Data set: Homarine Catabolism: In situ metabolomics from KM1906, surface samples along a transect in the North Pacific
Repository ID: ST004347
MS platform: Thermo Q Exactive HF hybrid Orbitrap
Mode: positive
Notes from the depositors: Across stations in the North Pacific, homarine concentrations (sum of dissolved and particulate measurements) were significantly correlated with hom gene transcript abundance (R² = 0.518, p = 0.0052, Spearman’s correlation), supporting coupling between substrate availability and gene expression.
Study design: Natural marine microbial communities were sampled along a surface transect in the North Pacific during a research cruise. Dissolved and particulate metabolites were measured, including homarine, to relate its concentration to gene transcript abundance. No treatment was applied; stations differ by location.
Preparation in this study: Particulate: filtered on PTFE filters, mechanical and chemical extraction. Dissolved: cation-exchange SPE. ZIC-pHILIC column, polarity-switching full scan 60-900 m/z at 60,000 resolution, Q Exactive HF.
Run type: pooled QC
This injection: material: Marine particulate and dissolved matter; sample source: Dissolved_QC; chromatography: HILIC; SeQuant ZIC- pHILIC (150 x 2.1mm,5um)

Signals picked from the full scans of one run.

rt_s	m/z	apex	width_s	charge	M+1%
434	207.018	5.1e4	143	-	-
434	169.123	4.2e4	16	-	-
434	256.166	3.7e4	19	-	-
434	244.264	3.2e4	9	-	-
434	63.064	2.7e4	16	-	-
434	155.118	2.3e4	17	-	-
434	198.149	2.3e4	58	-	-
434	112.040	2.2e4	11	-	-
434	145.097	2.0e4	40	-	-
435	87.056	4.0e4	24	-	-
436	300.885	4.8e4	13	-	-
436	191.164	3.8e4	30	-	-
436	230.916	2.1e4	5	-	-
437	313.996	6.3e4	9	-	-
437	355.369	4.7e4	42	-	-
437	180.383	4.0e4	21	-	-
437	195.088	3.3e4	21	-	-
437	123.117	2.9e4	6	-	-
437	108.927	2.8e4	15	-	-
438	382.877	4.1e4	6	-	-
438	148.097	3.2e4	20	-	-
438	109.102	3.2e4	6	-	-
438	100.040	2.8e4	19	-	-
439	215.088	4.4e4	6	-	-
439	217.089	4.0e4	22	-	-
440	424.264	6.6e4	109	-	-
440	136.994	5.9e4	23	-	-
440	186.953	5.8e4	12	-	-
440	164.137	3.9e4	31	-	-
440	158.081	3.3e4	20	-	-
440	174.055	3.3e4	21	-	-
440	138.066	3.0e4	5	-	-
441	125.108	6.3e4	26	-	-
441	90.917	5.1e4	11	-	-
441	104.969	4.2e4	15	-	-
441	162.985	3.5e4	17	-	-
441	304.249	3.2e4	17	-	-
442	195.122	4.0e4	9	-	-
442	181.644	3.7e4	23	-	-
442	240.919	3.2e4	7	-	-
442	166.975	2.9e4	16	-	-
443	100.937	8.0e4	21	-	-
444	118.419	7.0e4	11	-	-
444	392.288	4.4e4	21	-	-
445	165.988	8.8e4	20	-	-
445	354.052	6.1e4	16	-	-
445	235.081	6.1e4	136	-	-
445	136.022	5.9e4	150	-	-
445	181.140	5.1e4	17	-	-
446	141.066	8.6e4	24	-	-
446	105.043	5.9e4	17	-	-
446	234.918	5.7e4	57	-	-
446	335.979	5.3e4	66	-	-
446	234.186	4.5e4	14	-	-
446	140.034	4.1e4	9	-	-
446	163.001	3.5e4	22	-	-
446	216.096	2.8e4	8	-	-
447	91.055	8.0e4	21	-	-
447	189.066	5.2e4	47	-	-
447	118.019	6.9e4	13	-	-
447	103.087	6.3e4	32	-	-
447	329.280	5.3e4	40	-	-
447	294.076	3.8e4	28	-	-
447	316.189	3.5e4	35	-	-
448	111.067	6.9e4	11	-	-
448	118.020	6.0e4	12	-	-
448	126.066	3.9e4	14	-	-
448	117.992	3.8e4	12	-	-
449	96.056	8.7e4	8	-	-
449	210.059	6.8e4	24	-	-
449	86.097	6.6e4	16	-	-
449	312.041	6.4e4	36	-	-
449	125.091	5.8e4	69	-	-
449	354.099	4.3e4	19	-	-
449	208.935	4.3e4	21	-	-
449	89.080	4.0e4	24	-	-
449	162.985	3.9e4	20	-	-
449	123.056	3.9e4	5	-	-
449	62.073	2.9e4	14	-	-
450	294.952	8.8e4	173	-	-
450	109.102	3.6e4	20	-	-
450	384.403	3.2e4	118	-	-
451	107.061	6.6e4	7	-	-
451	256.059	4.7e4	12	-	-
451	212.212	4.5e4	77	-	-
451	138.066	4.2e4	8	-	-
451	219.048	3.7e4	18	-	-
451	93.045	3.0e4	120	-	-
451	77.039	2.6e4	6	-	-
452	212.074	6.8e4	22	-	-
452	144.138	5.7e4	23	-	-
452	315.301	3.3e4	14	-	-
453	73.077	6.0e4	133	-	-
453	227.541	5.4e4	22	-	-
453	285.201	4.0e4	20	-	-
453	66.035	3.5e4	13	-	-
454	126.105	5.5e4	20	-	-
454	112.087	4.2e4	31	-	-
454	189.114	3.9e4	57	-	-
454	208.170	2.6e4	8	-	-
